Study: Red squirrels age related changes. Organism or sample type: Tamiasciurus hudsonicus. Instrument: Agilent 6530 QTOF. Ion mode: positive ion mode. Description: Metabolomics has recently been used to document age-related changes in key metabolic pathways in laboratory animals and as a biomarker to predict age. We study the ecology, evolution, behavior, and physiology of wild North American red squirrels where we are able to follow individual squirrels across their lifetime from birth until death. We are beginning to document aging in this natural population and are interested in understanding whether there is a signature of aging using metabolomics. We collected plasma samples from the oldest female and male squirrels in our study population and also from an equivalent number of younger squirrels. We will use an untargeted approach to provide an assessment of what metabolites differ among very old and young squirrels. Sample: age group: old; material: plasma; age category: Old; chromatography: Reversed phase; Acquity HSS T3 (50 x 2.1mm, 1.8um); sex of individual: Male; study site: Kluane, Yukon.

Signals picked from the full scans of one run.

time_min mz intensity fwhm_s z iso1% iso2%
0.72 178.116 3.4e3 4 - - -
0.72 80.944 1.8e4 6 - - -
0.72 219.023 1.2e4 4 - - -
0.72 235.159 7.1e3 4 - - -
0.73 318.965 4.4e3 4 - - -
0.74 130.044 6.9e3 4 - - -
0.74 290.129 5.1e3 4 - - -
0.75 236.993 1.7e4 2 1 8 -
0.75 439.041 4.1e3 4 - - -
0.75 267.054 3.6e3 4 - - -
0.75 316.935 3.3e3 2 - - -
0.75 378.923 3.0e3 6 - - -
0.77 175.114 7.7e3 4 - - -
0.78 164.919 3.7e3 5 - - -
0.78 225.034 3.6e3 5 - - -
0.79 147.079 1.5e4 18 - - -
0.79 258.121 4.5e3 4 - - -
0.80 236.150 7.2e3 5 1 14 -
0.82 175.118 5.5e3 8 - - -
0.82 156.066 3.3e3 7 - - -
0.82 339.092 3.4e3 12 - - -
0.83 181.012 5.1e3 16 - - -
0.83 160.131 3.1e3 4 - - -
0.84 194.023 5.2e3 8 - - -
0.85 286.121 1.2e4 5 1 21 8
0.85 170.077 4.0e3 6 - - -
0.85 149.100 3.2e3 11 - - -
0.86 164.922 5.6e3 10 - - -
0.86 205.037 5.2e3 4 - - -
0.86 308.105 3.0e3 5 - - -
0.87 233.983 4.2e3 7 - - -
0.87 113.031 3.6e3 7 - - -
0.87 91.040 3.2e3 5 - - -
0.87 169.052 2.9e3 5 - - -
0.88 162.054 7.0e3 8 1 16 -
0.89 55.056 1.8e4 5 - - -
0.89 254.126 1.7e4 6 1 15 -
0.89 142.941 7.6e3 12 - - -
0.89 267.059 3.9e3 8 - - -
0.89 155.042 3.7e3 6 - - -
0.89 310.081 3.3e3 4 - - -
0.90 84.046 1.4e4 4 - - -
0.90 271.985 2.9e3 3 - - -
0.90 247.130 2.9e3 4 - - -
0.90 325.044 2.9e3 4 - - -
0.91 259.096 5.1e3 3 - - -
0.93 267.063 7.3e3 6 - - -
0.93 189.127 5.0e3 6 - - -
0.93 206.154 3.5e3 5 2 30 -
0.94 74.026 4.8e3 5 - - -
0.95 276.108 6.8e3 15 1 20 -
0.95 175.120 4.1e3 13 - - -
0.96 84.083 1.7e4 6 1 6 -
0.96 144.103 4.7e3 14 - - -
0.97 226.060 4.9e3 4 - - -
0.97 388.234 6.6e3 4 - - -
0.97 194.623 6.1e3 4 - - -
0.97 158.121 5.3e3 4 - - -
0.97 110.016 3.2e3 8 - - -
0.98 233.989 5.8e3 5 - - -
0.98 102.058 4.4e3 8 - - -
0.98 258.114 3.3e3 8 - - -
0.99 172.043 1.5e4 15 1 20 -
0.99 160.100 8.9e3 5 - - -
0.99 56.053 6.2e3 6 - - -
0.99 145.100 3.4e3 8 - - -
0.99 91.043 3.3e3 5 - - -
1.00 286.102 1.4e4 5 1 14 -
1.00 253.083 5.9e3 5 - - -
1.01 233.012 1.7e4 4 - - -
1.01 123.048 3.9e3 6 - - -
1.02 169.040 1.4e4 5 - - -
1.02 229.159 1.1e4 17 - - -
1.02 280.141 5.5e3 6 - - -
1.02 282.123 3.5e3 4 1 23 -
1.03 116.109 1.4e4 7 1 14 -
1.04 263.200 4.2e3 6 - - -
1.05 58.068 7.5e3 6 1 9 -
1.05 237.002 2.9e3 6 - - -
1.07 132.081 6.6e3 11 - - -
1.08 125.025 1.7e4 5 - - -
1.08 147.008 9.4e3 4 - - -
1.08 197.989 4.7e3 5 - - -
1.09 156.073 4.6e3 11 - - -
1.10 273.089 1.7e4 6 1 16 -
1.10 194.082 8.4e3 9 2 24 -
1.11 147.117 3.9e3 3 - - -
1.12 202.596 8.1e3 9 - - -
1.12 143.036 4.5e3 13 - - -
1.13 202.113 5.4e3 7 - - -
1.17 141.964 7.2e3 13 - - -
1.17 166.069 5.8e3 6 - - -
1.18 121.051 1.9e4 15 - - -
1.21 427.113 8.3e3 9 1 23 -
1.21 125.992 3.9e3 10 - - -
1.22 84.050 1.1e4 5 - - -
1.22 259.098 3.9e3 4 - - -
1.25 290.138 1.9e4 5 - - -
1.25 203.053 1.1e4 15 - - -
1.25 150.059 4.2e3 10 - - -
